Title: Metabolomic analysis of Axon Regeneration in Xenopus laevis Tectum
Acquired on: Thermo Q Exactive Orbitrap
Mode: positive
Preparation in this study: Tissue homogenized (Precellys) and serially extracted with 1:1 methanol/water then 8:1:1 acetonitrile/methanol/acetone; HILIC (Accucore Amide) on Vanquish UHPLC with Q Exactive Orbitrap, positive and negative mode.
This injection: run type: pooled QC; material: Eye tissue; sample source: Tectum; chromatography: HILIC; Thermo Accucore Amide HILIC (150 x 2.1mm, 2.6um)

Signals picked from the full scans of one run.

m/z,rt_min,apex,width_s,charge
122.096,5.23,4.1e5,31,-
69.045,5.23,3.1e5,32,-
240.143,5.23,1.1e5,29,-
324.927,5.23,7.7e4,15,-
220.205,5.23,6.5e4,32,-
208.117,5.25,4.5e5,19,-
101.071,5.25,2.8e5,12,-
272.185,5.25,6.7e4,32,-
140.107,5.25,5.7e4,29,-
123.055,5.25,5.5e4,7,-
90.977,5.28,2.2e5,5,-
105.040,5.28,8.8e4,3,-
224.185,5.28,6.7e4,29,-
223.112,5.30,8.2e4,14,-
158.964,5.32,6.2e5,7,-
104.104,5.32,3.8e5,4,-
106.951,5.32,3.5e5,6,-
182.086,5.32,3.3e5,5,-
104.136,5.32,2.6e5,6,-
304.299,5.32,2.3e5,5,-
104.097,5.32,2.2e5,6,-
256.940,5.32,1.6e5,9,-
104.118,5.32,1.4e5,4,-
104.079,5.32,1.3e5,14,-
182.081,5.32,1.2e5,9,-
310.912,5.32,1.2e5,12,-
286.337,5.32,8.0e4,6,-
104.115,5.32,7.6e4,8,-
243.099,5.32,7.1e4,21,-
156.113,5.32,6.0e4,8,-
82.027,5.32,5.8e4,10,-
148.114,5.32,5.7e4,12,-
318.060,5.32,5.3e4,18,-
136.097,5.32,5.1e4,15,-
362.925,5.33,1.2e5,12,-
444.928,5.33,6.5e4,12,-
167.154,5.37,1.1e5,6,-
146.068,5.39,1.1e5,21,-
214.006,5.39,9.1e4,15,-
147.983,5.39,6.4e4,7,-
122.081,5.42,6.3e5,8,-
106.086,5.44,6.5e5,3,-
240.966,5.44,5.9e5,18,1
118.086,5.44,5.8e5,12,1
146.018,5.44,5.1e5,4,-
242.925,5.44,5.0e5,4,-
273.167,5.44,4.7e5,12,1
255.156,5.44,4.5e5,12,1
174.938,5.44,3.8e5,4,-
217.104,5.44,3.5e5,12,-
256.299,5.44,3.3e5,4,1
199.990,5.44,3.1e5,13,-
304.299,5.44,2.7e5,4,1
294.938,5.44,2.7e5,18,-
121.974,5.44,2.7e5,4,-
332.330,5.44,2.6e5,4,-
298.310,5.44,2.4e5,4,1
313.198,5.44,2.3e5,5,-
176.164,5.44,2.3e5,4,-
106.039,5.44,2.3e5,13,-
216.922,5.44,1.7e5,16,-
376.941,5.44,1.7e5,10,-
188.953,5.44,1.4e5,7,-
165.013,5.44,1.1e5,5,-
173.029,5.44,1.1e5,7,-
123.971,5.44,9.5e4,4,-
150.997,5.44,9.0e4,6,-
176.065,5.44,8.6e4,18,-
233.118,5.44,8.1e4,10,-
261.130,5.44,7.6e4,13,-
254.982,5.44,7.4e4,17,-
148.133,5.44,6.8e4,12,-
207.989,5.44,6.2e4,8,-
360.361,5.44,6.1e4,10,-
230.938,5.44,5.7e4,4,-
176.029,5.44,5.6e4,9,-
305.156,5.44,5.5e4,12,-
430.912,5.44,5.1e4,13,-
104.105,5.51,7.3e5,4,-
80.948,5.51,1.7e5,7,-
122.096,5.51,1.3e5,5,-
104.118,5.51,1.3e5,4,-
104.097,5.51,1.2e5,4,-
82.049,5.51,1.1e5,5,-
104.118,5.51,1.0e5,13,-
134.081,5.51,9.0e4,6,-
203.223,5.53,3.9e5,5,-
188.089,5.53,8.0e4,6,-
172.980,5.54,7.4e5,6,1
232.115,5.54,6.9e5,7,-
215.125,5.54,3.6e5,7,1
182.086,5.54,3.2e5,5,-
222.170,5.54,3.1e5,6,-
308.954,5.54,2.4e5,19,1
135.003,5.54,1.9e5,7,-
126.103,5.54,1.6e5,6,-
196.004,5.54,1.2e5,6,-
186.995,5.54,7.5e4,6,-
322.969,5.54,7.4e4,20,-
181.028,5.54,5.2e4,6,-
